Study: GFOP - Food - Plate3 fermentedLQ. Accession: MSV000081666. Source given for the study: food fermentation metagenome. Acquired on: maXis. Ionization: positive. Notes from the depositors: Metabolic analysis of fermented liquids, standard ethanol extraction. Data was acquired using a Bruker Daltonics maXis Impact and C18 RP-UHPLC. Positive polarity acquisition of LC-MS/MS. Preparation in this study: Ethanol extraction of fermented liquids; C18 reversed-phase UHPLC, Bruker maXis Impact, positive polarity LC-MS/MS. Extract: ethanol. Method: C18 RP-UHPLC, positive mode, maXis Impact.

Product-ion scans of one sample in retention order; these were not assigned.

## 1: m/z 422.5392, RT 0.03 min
149.0121 (100), 131.0007 (84), 167.0241 (72), 376.5128 (35), 307.4903 (28), 288.4888 (26)

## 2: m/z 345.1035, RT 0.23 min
245.0503 (100), 185.0302 (82), 173.0296 (77), 203.0411 (59), 227.0404 (54), 155.0195 (47), 143.0183 (34), 287.0595 (33), 161.0309 (31), 187.0467 (30), 257.0536 (29), 246.0545 (27), 167.0176 (26), 127.0375 (26)

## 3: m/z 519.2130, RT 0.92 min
188.0708 (100), 205.0990 (22), 189.0748 (16), 146.0599 (14), 159.0928 (7), 206.1004 (4), 136.0618 (2), 298.0970 (2), 129.1023 (2), 116.0706 (2), 144.0818 (2), 110.0635 (1), 147.0658 (1), 226.0650 (1)

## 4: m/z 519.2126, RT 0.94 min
188.0706 (100), 205.0969 (22), 146.0602 (13), 189.0744 (13), 159.0912 (4), 206.0995 (4), 132.0817 (3), 144.0803 (3), 147.0602 (2), 257.0903 (2), 185.1677 (2), 118.0663 (1), 190.0777 (1), 86.0988 (1)

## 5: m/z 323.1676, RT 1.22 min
177.0540 (100), 144.0811 (69), 145.0293 (51), 178.0563 (10), 188.0683 (9), 149.0588 (8), 174.0766 (8), 147.1186 (7), 145.0846 (7), 276.1212 (7), 146.0319 (7), 181.0869 (7), 185.1053 (7), 143.0735 (5)

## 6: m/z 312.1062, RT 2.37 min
149.0600 (100), 105.0343 (32), 149.0131 (11), 131.0022 (7), 221.0292 (4), 167.0218 (3), 120.0825 (3), 240.0845 (3), 134.0963 (3)

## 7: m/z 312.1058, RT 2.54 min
149.0599 (100), 105.0328 (34), 149.0113 (13), 131.0019 (6), 167.0227 (5), 240.0838 (4), 239.0444 (4), 150.0629 (4), 129.1026 (3), 197.1303 (3), 120.0817 (3), 185.0328 (3)

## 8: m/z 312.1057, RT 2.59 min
149.0598 (100), 105.0350 (22), 149.0130 (15), 167.0209 (8), 131.0013 (7), 312.1077 (6), 240.0816 (5), 86.0974 (4), 134.0949 (4), 150.0615 (3), 239.0446 (3)

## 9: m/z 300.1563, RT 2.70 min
195.0910 (100), 285.1234 (30), 86.0967 (9), 207.0913 (8), 182.0818 (8), 239.1191 (6), 132.1037 (6), 143.1241 (6), 196.0890 (5), 221.1013 (5), 149.0107 (5), 206.0833 (5), 208.0985 (4), 257.1207 (4)

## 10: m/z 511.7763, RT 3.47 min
201.1061 (100), 153.1019 (74), 229.1006 (54), 300.1378 (28), 237.1351 (23), 496.2514 (20), 399.1993 (16), 70.0670 (15), 183.1497 (15), 202.1096 (12), 276.1577 (12), 169.0981 (11), 324.1678 (9), 254.1614 (9)

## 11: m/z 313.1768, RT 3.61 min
149.0600 (100), 308.0663 (34), 145.1443 (34), 105.0345 (25), 171.1255 (19), 307.0968 (16), 265.0853 (13), 201.0536 (12), 292.0720 (10), 150.0615 (8), 293.0800 (8), 128.1232 (7), 149.0119 (6), 309.0749 (6)

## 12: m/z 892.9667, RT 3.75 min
762.4513 (100), 226.1178 (55), 835.4374 (53), 835.9376 (50), 569.2686 (49), 227.1032 (45), 763.4529 (42), 257.1238 (41), 684.3268 (34), 244.1290 (30), 441.2108 (29), 467.2567 (29), 355.1614 (28), 340.1613 (28)

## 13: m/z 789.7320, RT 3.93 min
185.1654 (100), 213.1600 (91), 719.0131 (23), 694.9990 (22), 284.1967 (21), 695.3328 (21), 86.0976 (20), 719.3489 (16), 718.6765 (14), 695.6671 (13), 110.0728 (10), 214.1615 (9), 213.1266 (9), 719.6789 (9)

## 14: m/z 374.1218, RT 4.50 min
179.0343 (100), 299.0925 (19), 355.1540 (13), 180.0372 (10), 235.0977 (5), 193.0486 (4), 197.0448 (4), 356.1557 (3), 300.0931 (3), 147.0452 (2), 107.0479 (2), 198.0468 (2), 302.0994 (1), 374.1218 (1)

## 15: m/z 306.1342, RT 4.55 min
263.0816 (100), 133.0653 (20), 206.0828 (15), 281.0921 (11), 235.0870 (9), 264.0851 (7), 207.0906 (7), 161.0600 (6), 205.0769 (5), 105.0691 (5), 234.0783 (5), 189.0534 (4), 131.0500 (4), 180.0812 (4)

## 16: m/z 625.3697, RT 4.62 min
622.0276 (100), 623.0306 (27), 540.0041 (10), 477.9894 (5), 558.0168 (4), 475.9933 (2), 541.0095 (2), 393.9687 (2), 455.9899 (2), 228.1343 (2), 415.9716 (2), 413.9760 (1)

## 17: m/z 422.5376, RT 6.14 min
131.0022 (100), 149.0118 (67), 167.0217 (28), 367.1559 (18)

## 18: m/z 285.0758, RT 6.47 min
165.0192 (100), 131.0020 (13), 183.0277 (13), 166.0213 (8), 107.0494 (8), 167.0236 (6), 149.0125 (6), 212.0073 (5), 141.0183 (5)

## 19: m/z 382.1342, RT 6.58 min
239.0915 (100), 167.0340 (47), 221.0813 (32), 223.0963 (30), 240.0948 (13), 168.0374 (6), 179.0329 (6), 222.0840 (5), 224.0994 (5), 139.0384 (4), 295.1559 (4), 203.0678 (4), 183.0297 (3), 155.0353 (3)

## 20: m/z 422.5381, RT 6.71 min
131.0017 (100), 149.0115 (70), 112.9907 (29), 167.0254 (24), 223.0508 (18)

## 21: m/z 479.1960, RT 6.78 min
405.1584 (100), 423.1696 (75), 387.1492 (51), 327.1117 (42), 343.1088 (24), 406.1621 (22), 441.1858 (21), 369.1404 (20), 424.1699 (16), 291.0943 (16), 309.1039 (15), 388.1531 (13), 395.1727 (12), 257.0344 (11)

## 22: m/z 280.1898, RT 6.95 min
224.1290 (100), 280.1910 (47), 195.0878 (15), 150.0934 (15), 152.1049 (11), 225.1282 (10), 137.0960 (6), 149.0088 (6), 109.1034 (5)

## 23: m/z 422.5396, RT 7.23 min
149.0127 (100), 131.0011 (73), 167.0233 (34), 180.9826 (32), 413.9783 (24), 98.9778 (22), 162.9806 (22)

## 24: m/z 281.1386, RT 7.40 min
207.0644 (100), 225.0761 (51), 161.0599 (20), 189.0546 (16), 208.0671 (14), 179.0706 (10), 165.0541 (9), 164.0461 (7), 207.0254 (6), 226.0805 (6), 105.0717 (6), 149.0150 (4), 151.0743 (4), 225.0314 (4)

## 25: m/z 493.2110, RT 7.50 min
437.1836 (100), 419.1748 (45), 438.1891 (32), 401.1652 (30), 493.2099 (24), 323.1190 (22), 341.1307 (15), 420.1775 (15), 455.1926 (14), 359.1362 (12), 357.1229 (11), 339.1124 (11), 383.1588 (10), 402.1655 (9)

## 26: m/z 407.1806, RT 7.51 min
407.1813 (100), 253.0443 (21), 225.0442 (7), 282.0466 (5), 254.0446 (4)

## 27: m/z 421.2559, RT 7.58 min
149.0146 (100), 131.0014 (62), 421.2554 (55), 167.0225 (54), 419.2757 (41), 415.9734 (34), 377.0140 (30)

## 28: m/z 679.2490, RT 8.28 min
365.1362 (100), 337.1035 (49), 366.1406 (18), 338.1122 (8), 367.1534 (6), 622.0392 (3)

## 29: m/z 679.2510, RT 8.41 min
677.4809 (100), 365.1349 (50), 337.1048 (34), 366.1408 (16), 338.1039 (7), 367.1407 (2)

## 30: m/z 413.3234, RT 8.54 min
413.3242 (100), 410.4747 (10), 411.4712 (3)

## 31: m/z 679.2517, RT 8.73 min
365.1374 (100), 337.1048 (56), 366.1390 (22), 338.1071 (11), 367.1434 (4), 365.0490 (3)

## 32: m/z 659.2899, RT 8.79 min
659.2875 (100), 337.1116 (4), 583.2584 (4)

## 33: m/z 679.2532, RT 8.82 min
365.1366 (100), 337.1054 (47), 366.1399 (18), 338.1071 (6), 367.1426 (4)

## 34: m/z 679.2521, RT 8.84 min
365.1358 (100), 337.1046 (63), 366.1398 (16), 338.1088 (10), 367.1412 (4)

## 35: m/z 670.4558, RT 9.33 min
670.4539 (100), 667.4119 (7), 505.3373 (5), 337.1043 (5), 163.0604 (4)

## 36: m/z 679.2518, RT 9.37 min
365.1352 (100), 337.1041 (61), 366.1407 (24), 338.1083 (19), 367.1417 (5), 622.0350 (3)

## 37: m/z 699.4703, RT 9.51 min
699.4766 (100), 337.1049 (10), 175.1338 (3)

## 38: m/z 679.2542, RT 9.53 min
365.1360 (100), 337.1057 (40), 366.1405 (21), 338.1102 (10), 367.1416 (3)

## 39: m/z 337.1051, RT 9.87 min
337.1039 (100), 218.8904 (7), 284.2992 (5)

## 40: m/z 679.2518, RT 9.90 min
365.1353 (100), 337.1044 (63), 366.1395 (31), 338.1081 (13), 284.8143 (4), 367.1374 (3)

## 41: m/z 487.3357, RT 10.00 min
375.2071 (100), 319.1449 (57), 431.2731 (34), 376.2144 (31), 263.0828 (22), 320.1484 (11), 432.2747 (8), 487.3334 (7), 264.0897 (5)

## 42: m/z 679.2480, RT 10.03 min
365.1361 (100), 337.1049 (55), 366.1398 (25), 338.1082 (13), 677.4601 (4), 367.1455 (4), 284.8133 (3), 677.3997 (3)

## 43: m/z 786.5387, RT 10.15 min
786.5416 (100), 184.0741 (11), 365.1369 (8), 284.8147 (7), 337.0995 (6), 389.2569 (6), 621.4167 (5), 563.3746 (5), 679.4628 (4), 680.4646 (4), 338.1024 (4)

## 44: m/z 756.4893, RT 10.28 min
756.4921 (100), 337.1046 (17), 365.1398 (5), 200.1238 (4), 733.9861 (4), 87.0452 (4), 649.3766 (4)

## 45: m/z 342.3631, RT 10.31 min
340.3588 (100), 105.0343 (10), 163.0765 (9), 88.0771 (4), 102.0893 (3)

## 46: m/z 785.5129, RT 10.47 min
785.5139 (100), 337.1066 (9), 591.3938 (4), 533.3306 (4), 762.5034 (4), 475.2951 (4), 203.1278 (4), 338.0981 (4)

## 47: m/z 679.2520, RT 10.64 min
365.1356 (100), 337.1062 (47), 366.1385 (22), 338.1043 (11), 677.4061 (6), 367.1443 (4), 337.0590 (2)

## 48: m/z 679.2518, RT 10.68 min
365.1371 (100), 337.1032 (55), 366.1372 (19), 338.1090 (14), 367.1470 (6), 677.4079 (5), 366.0845 (3)

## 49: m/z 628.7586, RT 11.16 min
628.7566 (100), 190.9009 (10), 438.2890 (6), 563.3754 (5), 409.2631 (5)

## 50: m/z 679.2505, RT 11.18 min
365.1361 (100), 337.1053 (47), 366.1385 (23), 338.1086 (11), 677.4119 (4), 367.1417 (3), 677.4578 (3)

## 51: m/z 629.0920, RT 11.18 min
629.0938 (100), 337.1065 (8), 447.2982 (6)

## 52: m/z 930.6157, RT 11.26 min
930.6169 (100), 533.3337 (5), 928.6441 (5), 475.2840 (5), 707.4556 (5), 337.1053 (4), 591.3688 (3), 117.0935 (3), 649.4330 (3), 87.0458 (3), 206.1397 (3), 765.5004 (3), 881.5802 (3), 99.0827 (2)

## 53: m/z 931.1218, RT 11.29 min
931.1183 (100), 765.4934 (5), 337.1047 (5), 707.4556 (5), 928.6546 (4), 417.2426 (4), 591.3722 (4), 533.3281 (3), 649.4205 (3), 190.9040 (3), 929.1486 (3), 928.1353 (2), 823.5360 (2), 881.5759 (2)

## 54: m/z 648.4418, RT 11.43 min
337.1043 (100), 648.4415 (43), 338.1109 (12), 632.4169 (2), 438.2918 (2), 135.0012 (1), 339.1113 (1), 338.0628 (1), 632.0665 (1), 409.2624 (1), 563.3843 (1)

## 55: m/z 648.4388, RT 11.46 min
337.1047 (100), 648.4410 (47), 338.1079 (12), 632.0845 (2), 438.2900 (2), 186.1264 (2), 339.1083 (2), 632.4175 (2), 87.0452 (2), 505.3434 (2), 207.0262 (1), 510.8382 (1), 621.4144 (1), 389.2539 (1)

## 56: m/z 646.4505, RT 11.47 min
337.1055 (100), 632.7610 (4), 505.3445 (4), 621.4224 (4), 423.2589 (4), 452.7909 (3)

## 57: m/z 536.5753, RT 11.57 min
536.5759 (100), 203.0518 (13), 284.2972 (6), 381.7978 (3), 426.8011 (3), 135.0034 (3), 132.9884 (3), 282.2797 (2), 336.8033 (2), 299.3054 (2), 444.8067 (2), 337.1049 (2), 363.7885 (2)

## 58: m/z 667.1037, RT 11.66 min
667.1032 (100), 337.1071 (12), 651.4333 (11), 417.2474 (10), 652.1003 (8), 651.7759 (7), 649.4086 (7), 505.3082 (7), 452.2897 (6)

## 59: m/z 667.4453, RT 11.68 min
667.4448 (100), 651.7755 (7), 475.2819 (4), 539.3484 (4), 409.2693 (4), 255.1614 (3), 337.1028 (3), 371.2392 (3), 417.2484 (3), 533.3293 (3), 649.4223 (3), 496.3126 (3)

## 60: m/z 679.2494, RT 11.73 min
365.1360 (100), 337.1042 (55), 366.1389 (21), 338.1102 (8), 677.4206 (4), 367.1441 (3)

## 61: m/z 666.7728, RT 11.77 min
666.7689 (100), 337.1029 (15), 632.0994 (10), 649.4211 (10), 389.2538 (10), 409.2542 (9)

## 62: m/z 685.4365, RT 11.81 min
685.4370 (100)

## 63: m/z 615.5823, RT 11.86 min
615.5797 (100), 337.1080 (4)

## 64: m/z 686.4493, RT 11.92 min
686.4532 (100), 510.3277 (7), 475.2901 (6), 423.2636 (5), 481.3114 (5), 371.2405 (5), 510.8250 (5), 365.1360 (5), 671.1096 (5), 135.0047 (4), 671.4531 (4), 649.4137 (4), 423.7681 (4), 591.3637 (4)

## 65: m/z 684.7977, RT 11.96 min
337.1086 (100), 670.7763 (60), 367.1461 (54), 533.3281 (48), 365.1386 (45), 475.2817 (45), 671.4423 (43), 135.0029 (40), 559.5115 (40), 452.2868 (40), 207.0267 (34), 467.3055 (32), 368.1454 (32), 481.3053 (31)

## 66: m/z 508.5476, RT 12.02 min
508.5456 (100), 135.0016 (12), 337.1014 (10), 284.2888 (5), 256.2647 (4)

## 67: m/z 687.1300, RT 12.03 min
687.1337 (100), 685.4379 (18), 135.0035 (6), 337.0987 (5), 670.7809 (4), 438.2886 (4), 447.2930 (4), 389.2552 (3)

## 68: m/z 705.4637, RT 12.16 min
365.1369 (100), 705.4630 (87), 366.1382 (15), 337.1017 (13), 481.8070 (7), 452.2856 (7), 690.1315 (6), 591.3696 (6), 394.2516 (6), 87.0455 (6), 452.7970 (6), 475.2747 (5), 592.3699 (5), 158.9636 (5)

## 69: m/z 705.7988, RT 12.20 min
705.7987 (100), 365.1337 (62), 366.1422 (19), 690.4646 (9), 337.1071 (8), 691.1276 (6), 533.3351 (5), 132.9889 (5), 539.8532 (4), 591.3714 (4)

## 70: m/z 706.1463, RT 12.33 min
365.1371 (100), 706.1477 (86), 366.1411 (28), 337.1032 (12), 203.0530 (6), 367.1424 (6), 438.2853 (5), 496.3377 (5), 690.1362 (5), 207.0278 (5), 158.9696 (4), 423.2672 (4)

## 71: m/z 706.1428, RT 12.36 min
365.1361 (100), 706.1457 (65), 366.1409 (18), 337.1049 (12), 496.8245 (6), 621.4217 (5), 132.9875 (4), 135.0020 (4)

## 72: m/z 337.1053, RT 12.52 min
337.1051 (100), 135.0018 (12), 203.0550 (6), 335.1867 (3), 335.2230 (3)

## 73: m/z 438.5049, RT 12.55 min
438.5055 (100), 135.0037 (11), 203.0508 (4), 207.0246 (3)

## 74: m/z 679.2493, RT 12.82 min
365.1360 (100), 337.1053 (57), 366.1389 (21), 338.1078 (11), 367.1462 (3), 677.4182 (3), 135.0035 (2), 365.0527 (2)

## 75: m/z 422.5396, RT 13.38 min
131.0011 (100), 149.0139 (73), 167.0238 (30), 98.9750 (13), 119.0014 (12), 393.9787 (12), 180.9882 (12), 112.9934 (10)

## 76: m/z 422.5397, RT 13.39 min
149.0124 (100), 131.0026 (78), 167.0241 (40), 204.9759 (14), 168.0280 (13), 134.9930 (13), 112.9907 (12), 98.9767 (12), 373.9629 (10), 58.9640 (9), 413.9791 (9), 287.9450 (9), 132.0070 (9)
